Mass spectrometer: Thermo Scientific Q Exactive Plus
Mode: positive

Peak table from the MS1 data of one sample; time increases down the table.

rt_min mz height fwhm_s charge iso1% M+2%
6.49 455.249 4.8e5 3 1 22 -
6.49 129.091 4.3e5 7 - - -
6.50 232.118 3.7e6 3 1 10 -
6.50 360.213 1.1e6 3 1 15 -
6.50 355.197 7.5e5 4 1 13 -
6.50 400.254 5.1e5 6 1 19 -
6.52 214.108 4.2e5 3 - - -
6.54 174.113 2.0e6 4 1 8 -
6.54 86.097 7.0e5 22 1 5 -
6.58 342.213 6.0e5 4 1 16 -
6.61 518.317 9.6e5 3 1 23 -
6.61 473.260 8.7e5 3 1 19 -
6.61 231.171 6.0e5 5 - - -
6.61 504.265 5.0e5 14 1 26 -
6.66 277.119 4.6e5 4 1 14 -
6.67 252.123 4.8e5 4 - - -
6.69 269.175 2.7e6 4 1 17 -
6.69 360.213 1.1e6 4 - - -
6.71 279.171 1.9e6 4 1 16 -
6.71 580.354 6.1e5 9 1 28 6
6.75 548.364 3.4e6 3 1 25 6
6.75 446.296 1.9e6 4 1 19 3
6.75 525.288 4.8e5 3 1 23 -
6.77 386.202 9.8e5 4 1 14 -
6.80 332.149 5.9e5 7 1 19 -
6.80 314.139 4.9e5 6 1 20 -
6.81 134.060 7.4e5 5 1 8 -
6.81 402.270 4.6e5 4 1 18 -
6.82 118.086 2.3e6 27 - - -
6.84 246.170 3.9e5 3 - - -
6.84 372.259 6.7e5 11 1 17 -
6.86 399.223 5.8e5 4 1 19 -
6.88 88.076 2.8e6 17 - - -
6.88 517.286 7.8e5 3 1 24 5
6.88 562.344 6.3e5 11 1 26 -
6.88 548.291 5.0e5 14 1 26 -
6.90 323.161 7.3e5 7 1 17 -
6.91 186.113 2.0e6 6 1 9 -
6.91 281.196 3.9e5 9 1 13 -
6.93 624.381 5.5e5 9 1 30 8
